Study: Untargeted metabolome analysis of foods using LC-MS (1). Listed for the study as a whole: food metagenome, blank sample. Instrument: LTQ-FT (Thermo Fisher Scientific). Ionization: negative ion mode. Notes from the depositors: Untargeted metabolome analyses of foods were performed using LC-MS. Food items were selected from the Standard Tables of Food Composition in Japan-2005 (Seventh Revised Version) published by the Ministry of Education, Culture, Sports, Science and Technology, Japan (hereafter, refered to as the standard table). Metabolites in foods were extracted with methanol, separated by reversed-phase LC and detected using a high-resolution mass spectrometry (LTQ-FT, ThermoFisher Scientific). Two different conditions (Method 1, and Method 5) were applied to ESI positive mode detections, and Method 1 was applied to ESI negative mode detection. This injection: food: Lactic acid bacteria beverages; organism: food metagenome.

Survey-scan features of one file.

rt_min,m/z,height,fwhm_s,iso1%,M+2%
37.90,679.324,6.7e3,14,63,-
37.90,552.413,4.5e3,14,-,-
37.94,989.480,2.4e4,15,43,14
37.94,998.564,1.8e4,15,48,17
37.94,952.559,9.9e3,15,40,16
37.99,1026.474,1.1e4,13,57,-
37.99,552.393,4.0e3,8,-,-
38.03,977.543,2.4e4,13,53,14
38.03,1033.477,1.3e4,15,103,-
38.03,239.997,8.1e3,8,-,-
38.07,859.382,1.5e4,12,91,-
38.07,917.917,8.7e3,15,85,-
38.07,690.504,5.4e3,30,-,-
38.07,613.777,5.2e3,25,-,-
38.07,789.142,3.9e3,15,-,-
38.11,842.452,6.1e3,15,35,-
38.11,652.823,3.6e3,15,60,-
38.19,421.136,1.4e4,15,20,-
38.19,616.135,7.1e3,17,28,-
38.19,465.163,6.5e3,15,20,-
38.19,892.434,6.1e3,12,102,-
38.19,789.129,4.7e3,20,-,-
38.24,375.131,2.0e4,15,16,-
38.24,1053.502,9.2e3,28,29,-
38.24,255.089,8.9e3,17,14,-
38.24,1111.560,3.7e3,13,109,-
38.28,1054.471,1.5e4,15,55,17
38.28,1059.431,4.8e3,13,47,-
38.28,931.957,3.6e3,10,64,-
38.32,952.452,1.4e4,13,92,-
38.32,546.765,6.5e3,18,-,-
38.36,653.812,2.0e4,13,59,-
38.36,1052.498,1.7e4,28,-,-
38.36,1308.634,1.4e4,13,64,27
38.36,770.404,5.2e3,13,-,-
38.36,870.884,3.9e3,18,83,-
38.40,636.372,8.3e3,16,42,-
38.40,555.242,6.3e3,29,29,-
38.40,945.432,5.4e3,16,43,17
38.45,1121.548,5.4e3,16,44,-
38.45,848.409,4.0e3,24,91,-
38.45,1296.707,3.9e3,11,48,-
38.50,239.997,2.7e4,26,8,5
38.50,1125.531,2.2e4,14,46,20
38.50,754.410,1.5e4,14,35,-
38.50,977.495,1.1e4,16,54,17
38.50,562.262,9.5e3,16,64,-
38.50,1217.552,7.3e3,11,60,15
38.50,160.040,4.7e3,19,-,-
38.50,1361.670,3.9e3,16,74,-
38.54,1221.601,1.0e4,16,61,24
38.54,610.297,5.3e3,16,66,-
38.54,1105.481,5.2e3,14,96,-
38.59,871.424,8.9e3,14,115,-
38.59,160.040,5.4e3,39,-,-
38.59,991.558,5.0e3,16,59,-
38.64,225.062,1.5e4,55,8,-
38.64,661.828,1.0e4,18,-,-
38.64,1006.569,5.1e3,18,55,-
38.68,989.479,9.3e3,16,51,-
38.68,1040.409,7.5e3,16,40,12
38.68,1023.960,7.1e3,13,-,-
38.68,1009.520,6.9e3,16,52,-
38.68,1324.664,5.9e3,18,70,-
38.68,519.701,5.5e3,16,38,-
38.68,1124.549,4.5e3,16,38,-
38.68,789.167,4.0e3,32,-,-
38.68,1195.531,3.5e3,16,123,-
38.72,966.479,2.1e4,13,45,10
38.72,774.822,1.3e4,18,63,-
38.72,690.536,6.4e3,18,-,-
38.72,789.181,4.8e3,21,-,-
38.72,552.430,4.3e3,21,-,-
38.72,857.386,3.8e3,13,47,-
38.72,1347.587,3.5e3,13,82,-
38.76,867.458,8.8e3,16,35,-
38.76,840.843,7.0e3,16,70,-
38.76,970.474,6.1e3,13,52,-
38.76,1013.482,5.7e3,42,-,-
38.76,1134.654,4.9e3,13,70,-
38.76,767.382,4.2e3,27,70,-
38.80,821.489,1.9e4,16,31,10
38.80,1040.505,1.4e4,16,50,14
38.80,549.231,6.3e3,16,26,-
38.80,989.979,5.2e3,31,-,-
38.80,789.144,3.7e3,27,-,-
38.85,1119.516,5.4e3,13,53,28
38.90,1024.453,2.7e4,14,112,-
38.90,789.857,1.5e4,16,96,-
38.90,956.895,1.1e4,14,111,-
38.90,531.257,9.6e3,14,21,-
38.90,1012.480,9.1e3,42,114,-
38.90,801.399,4.6e3,14,48,-
38.94,944.439,1.0e4,11,-,-
38.94,1114.504,8.5e3,17,112,-
38.94,647.324,8.5e3,11,-,-
38.94,613.785,5.7e3,22,-,-
38.94,1075.591,4.7e3,14,41,-
38.94,1169.703,4.1e3,11,60,-
38.94,853.443,3.5e3,14,47,-
38.98,1278.625,8.1e3,16,61,-
38.98,690.509,5.7e3,19,-,-
38.98,552.409,3.9e3,13,-,-
39.03,689.807,7.3e3,16,80,-
39.03,613.768,5.4e3,11,-,-
39.03,707.821,5.2e3,13,47,-
39.03,690.490,5.1e3,10,-,-
39.03,552.393,3.9e3,19,-,-
39.12,1199.618,6.4e3,16,75,23
39.16,1106.539,4.2e3,16,59,-
39.20,600.300,1.7e4,13,30,-
39.20,978.471,9.0e3,13,45,-
39.20,710.852,5.1e3,11,77,-
39.20,323.077,3.5e3,21,-,-
39.24,225.062,1.4e4,99,-,-
39.24,1033.476,1.4e4,16,118,-
39.24,530.272,7.6e3,24,22,-
39.24,1191.591,4.9e3,13,64,-
39.29,723.367,2.7e4,13,31,6
39.29,934.422,5.1e3,14,87,-
39.29,690.544,4.5e3,22,-,-
39.29,789.185,3.8e3,50,-,-
39.34,431.132,5.3e3,16,-,-
39.34,759.816,4.9e3,19,66,-
39.34,1095.521,3.8e3,16,58,-
39.38,319.130,1.7e4,19,17,-
39.38,974.499,1.4e4,14,45,-
39.38,884.420,5.0e3,16,94,-
39.43,832.352,6.7e3,14,65,-
39.43,927.422,5.4e3,16,-,-
39.43,1044.484,4.6e3,14,-,-
39.43,613.820,4.1e3,35,-,-
39.43,878.888,3.8e3,11,73,-
39.47,695.361,2.4e4,14,69,-
39.47,546.341,1.2e4,17,31,-
39.47,952.452,8.8e3,14,119,-
39.47,1391.733,3.7e3,11,100,-
39.52,753.378,1.1e4,14,43,-
39.52,1037.563,1.1e4,17,53,16
39.52,341.109,1.0e4,101,-,-
39.52,885.421,4.5e3,22,34,-
39.52,1157.035,3.9e3,46,-,-
39.61,678.790,1.9e4,17,61,-
39.61,1358.589,8.1e3,14,65,23
39.66,875.868,1.6e4,14,87,-
39.66,1157.536,5.3e3,71,70,-
39.66,743.372,4.3e3,14,-,-
39.66,1028.976,3.9e3,14,90,-
39.71,857.414,9.1e3,11,85,-
39.71,872.426,6.2e3,16,38,-
39.71,538.324,5.3e3,31,30,-
39.71,964.455,5.3e3,11,61,-
39.75,923.521,1.4e4,16,46,13
39.80,690.531,6.7e3,65,-,-
39.80,613.814,4.5e3,19,-,-
39.80,803.392,4.5e3,15,80,-
39.80,908.426,3.6e3,18,68,-
39.84,927.422,1.1e4,15,39,-
39.84,613.805,6.4e3,22,-,-
39.84,524.717,4.4e3,14,-,-
39.84,657.307,3.7e3,15,38,-
39.88,1050.441,1.3e4,17,57,15
39.88,789.172,5.2e3,56,-,-
39.88,552.425,4.3e3,33,-,-
39.88,1381.017,3.7e3,23,-,-
39.88,424.944,3.7e3,48,-,-
39.92,778.285,8.0e3,14,54,-
39.92,791.836,7.6e3,14,71,-
39.92,751.807,5.1e3,16,61,-
39.96,523.252,1.8e4,14,29,-
39.96,908.452,6.3e3,14,53,-
39.96,1268.594,3.8e3,17,67,-
39.99,690.516,5.8e3,22,-,-
39.99,789.158,4.5e3,16,-,-
39.99,552.415,4.1e3,22,-,-
40.03,1051.512,1.1e4,15,54,19
40.03,947.950,1.1e4,12,90,-
40.03,846.356,7.9e3,15,41,-
40.03,720.350,6.0e3,15,73,-
40.03,613.794,5.8e3,25,-,-
40.07,1029.483,8.0e3,13,61,-
40.07,559.684,5.7e3,21,46,-
40.07,1041.443,4.8e3,12,-,-
40.12,242.013,1.4e4,22,11,-
40.12,1138.570,1.0e4,14,53,21
40.16,1287.588,2.2e4,14,56,24
40.16,1106.564,8.6e3,14,55,-
40.16,1038.547,3.6e3,8,44,-
40.21,952.464,8.9e3,14,46,-
40.21,776.387,8.7e3,14,73,-
40.21,946.435,8.2e3,14,105,-
40.21,969.439,5.5e3,14,114,-
40.26,868.863,1.1e4,14,86,-
40.26,911.463,4.7e3,14,42,-
40.26,1010.504,4.6e3,14,50,-
40.31,242.013,1.7e4,21,9,6
40.31,683.362,1.1e4,13,35,-
40.31,881.462,6.3e3,13,44,-
40.31,842.877,6.2e3,16,65,-
40.31,277.123,3.5e3,16,-,-
40.35,751.817,1.1e4,12,84,-
40.35,666.347,7.5e3,15,38,-
40.35,1324.666,6.5e3,12,60,-
40.35,875.436,4.6e3,10,32,-
40.35,1004.507,3.6e3,15,-,-
40.39,633.325,2.4e4,39,30,-
40.39,661.828,1.1e4,15,70,-
40.39,716.344,5.4e3,89,-,-
40.43,1238.557,1.2e4,12,51,21
40.43,808.420,8.9e3,14,40,-
40.43,387.114,7.3e3,377,-,-
40.43,1057.544,7.0e3,14,56,-
40.43,989.394,4.1e3,12,67,-
40.47,1018.415,1.5e4,12,40,-
40.47,929.895,7.6e3,12,83,-
40.47,761.346,5.5e3,18,31,-
40.47,552.430,3.9e3,31,-,-
40.47,889.416,3.8e3,26,104,-
40.47,746.343,3.6e3,18,52,-
40.51,1126.536,1.0e4,42,39,-
40.51,613.831,6.5e3,13,-,-
40.51,768.354,5.9e3,12,34,-
40.51,552.447,4.7e3,13,-,-
40.51,846.298,3.5e3,15,-,-
40.55,690.555,7.3e3,18,-,-
40.55,613.825,6.8e3,12,-,-
40.55,447.235,6.4e3,16,18,-
40.55,789.202,5.0e3,12,-,-
40.59,1149.038,1.8e4,39,148,-
40.59,1029.484,1.1e4,13,50,-
40.59,1158.032,4.3e3,14,108,-
40.64,865.410,6.9e3,14,85,-
40.64,932.904,6.6e3,19,92,-
40.64,613.816,6.0e3,45,-,-
40.64,888.413,4.9e3,14,118,-
40.64,552.437,3.9e3,25,-,-
40.69,1165.613,1.7e4,13,53,24
40.69,787.837,9.2e3,16,32,-
40.69,1126.034,8.1e3,45,85,-
40.69,1133.527,8.1e3,19,52,-
40.69,955.907,5.6e3,16,81,-
40.69,789.185,4.7e3,23,-,-
40.73,341.109,9.5e3,56,-,-
40.73,1010.505,7.1e3,16,36,14
40.73,655.378,5.8e3,16,-,-
40.73,872.873,4.8e3,13,100,-
40.73,566.259,3.7e3,10,-,-
40.73,582.302,3.7e3,10,-,-
40.77,613.782,5.6e3,16,-,-
40.77,723.320,4.8e3,11,58,-
40.77,1234.530,4.4e3,13,69,56
40.82,795.333,9.2e3,11,71,-
40.82,325.140,4.3e3,16,17,-
40.82,552.405,3.7e3,27,-,-
40.86,1075.443,2.2e4,14,116,-
40.86,967.510,2.1e4,14,41,11
40.86,706.811,8.6e3,16,71,-
40.86,613.765,4.7e3,11,-,-
40.86,690.484,4.3e3,17,-,-
40.91,1038.548,2.0e4,14,60,18
40.91,1095.569,9.8e3,14,40,-
40.91,808.388,6.4e3,19,83,-
40.91,690.502,5.8e3,16,-,-
40.91,789.143,4.1e3,22,-,-
40.96,1412.687,7.5e3,14,77,-
40.96,966.013,3.9e3,17,114,-
41.00,770.359,5.4e3,11,98,-
41.05,613.794,5.0e3,24,-,-
41.09,1269.611,1.3e4,37,125,-
41.09,1294.655,6.4e3,14,61,-
41.09,851.876,4.8e3,15,72,-
41.09,646.823,3.8e3,14,98,-
41.14,1018.420,1.9e4,13,97,-
41.14,784.383,7.2e3,13,78,-
41.14,682.806,6.2e3,15,68,-
41.19,562.244,2.2e4,17,26,-
41.19,1096.554,2.1e4,15,54,18
41.19,774.332,6.5e3,14,-,-
41.22,447.235,2.6e4,16,23,-
41.22,758.385,9.4e3,14,-,-
41.22,1132.546,3.6e3,14,70,-
41.26,225.062,1.5e4,57,-,-
41.26,884.985,8.2e3,19,81,-
41.26,690.543,6.5e3,9,-,-
41.26,613.814,6.3e3,22,-,-
41.26,552.435,4.1e3,14,-,-
41.26,287.023,3.9e3,29,-,-
41.29,175.782,1.2e4,13,-,-
41.29,905.342,1.1e4,13,-,-
41.29,907.987,7.7e3,14,84,-
41.29,1176.531,5.1e3,26,-,-
41.29,315.192,4.6e3,11,-,-
41.29,1036.465,4.2e3,11,37,-
41.29,879.023,3.9e3,16,-,-
41.33,843.104,2.3e4,16,-,-
41.33,962.256,1.8e4,18,-,-
41.33,897.860,1.6e4,16,74,-
41.33,889.878,1.6e4,16,69,-
41.33,1120.627,1.5e4,13,-,-
41.33,1124.127,1.5e4,16,-,-
41.33,677.025,1.5e4,16,-,-
41.33,890.867,1.4e4,16,104,-
41.33,675.754,1.3e4,16,-,-
41.33,879.346,1.2e4,16,126,-
41.33,673.226,1.2e4,16,-,-
41.33,896.876,1.2e4,13,115,-
41.33,613.695,1.1e4,16,-,-
41.33,1127.649,1.0e4,16,-,-
41.33,1125.885,1.0e4,13,-,-
41.33,1122.374,1.0e4,16,-,-
41.33,847.073,1.0e4,16,-,-
41.33,839.173,9.8e3,16,-,-
41.33,927.875,9.7e3,16,113,-
41.33,846.077,9.2e3,16,-,-
41.33,863.883,8.6e3,11,60,-
41.33,1354.014,8.5e3,11,-,-
41.33,483.074,7.7e3,16,-,-
41.33,1049.947,7.6e3,13,55,-
41.33,479.854,7.6e3,14,-,-
41.33,674.488,7.5e3,16,-,-
41.33,879.430,7.3e3,16,79,-
41.33,561.637,7.3e3,16,-,-
41.33,483.723,7.2e3,16,-,-
41.33,879.833,7.0e3,11,-,-
41.33,480.495,6.9e3,14,-,-
41.33,394.579,6.6e3,16,-,-
41.33,552.405,6.4e3,25,-,-
41.33,920.681,6.2e3,14,-,-
41.33,910.384,6.1e3,16,100,-
41.33,966.130,6.1e3,18,-,-
41.33,424.931,6.0e3,16,-,-
41.33,519.589,6.0e3,13,60,-
41.33,516.236,5.8e3,16,-,-
41.33,879.461,5.3e3,13,-,-
41.33,840.153,5.3e3,16,-,-
41.33,841.134,5.3e3,11,-,-
41.33,879.484,5.2e3,9,-,-
41.33,960.971,5.1e3,13,-,-
41.33,564.721,5.0e3,18,-,-
41.33,448.542,4.9e3,14,-,-
41.33,520.340,4.9e3,16,-,-
41.33,448.263,4.7e3,11,-,-
41.33,1050.448,4.7e3,14,90,-
41.33,480.815,4.7e3,14,-,-
41.33,814.367,4.7e3,14,-,-
41.33,877.885,4.4e3,11,143,-
41.33,879.470,4.3e3,13,-,-
41.33,954.906,4.3e3,11,-,-
41.33,963.544,4.3e3,16,-,-
41.33,175.983,4.3e3,13,-,-
41.33,559.890,4.1e3,18,-,-
41.33,879.287,4.0e3,11,-,-
41.33,1072.481,4.0e3,11,61,-
41.33,745.548,3.9e3,16,-,-
41.33,539.581,3.9e3,11,-,-
41.33,907.851,3.8e3,16,-,-
41.33,517.597,3.8e3,18,-,-
41.33,565.609,3.7e3,16,-,-
41.33,670.717,3.7e3,16,-,-
41.33,869.881,3.6e3,11,90,-
41.33,879.939,3.5e3,11,-,-
41.37,878.846,2.8e4,13,96,-
41.37,519.214,2.1e4,16,24,-
41.37,562.955,2.1e4,16,-,-
41.37,964.835,2.0e4,16,-,-
41.37,690.527,2.0e4,14,-,-
41.37,750.210,2.0e4,16,-,-
41.37,614.743,1.9e4,16,-,-
41.37,613.804,1.9e4,13,-,-
41.37,562.076,1.9e4,16,-,-
41.37,517.721,1.9e4,16,-,-
41.37,612.650,1.7e4,16,-,-
41.37,967.428,1.6e4,16,-,-
41.37,1252.582,1.6e4,14,86,-
41.37,789.172,1.5e4,11,-,-
41.37,516.977,1.5e4,16,-,-
41.37,561.199,1.5e4,16,-,-
41.37,747.096,1.4e4,16,-,-
41.37,748.649,1.4e4,16,-,-
41.37,560.326,1.4e4,16,-,-
41.37,959.690,1.3e4,16,-,-
41.37,563.837,1.3e4,16,-,-
41.37,552.424,1.3e4,11,-,-
41.37,1381.004,1.2e4,16,-,-
41.37,481.137,1.1e4,16,-,-
41.37,610.572,1.1e4,16,-,-
41.37,341.109,1.1e4,34,-,-
41.37,518.466,1.0e4,16,31,-
41.37,394.590,1.0e4,14,-,-
41.37,424.942,9.9e3,9,-,-
41.37,518.840,8.8e3,16,-,-
41.37,879.915,8.7e3,18,-,-
41.37,1348.940,8.5e3,13,-,-
41.37,482.103,8.2e3,14,-,-
41.37,1343.905,8.2e3,11,-,-
41.37,845.084,7.7e3,14,-,-
41.37,1104.813,7.6e3,12,-,-
41.37,615.795,7.5e3,16,-,-
41.37,751.776,7.5e3,16,-,-
41.37,562.515,7.4e3,16,-,-
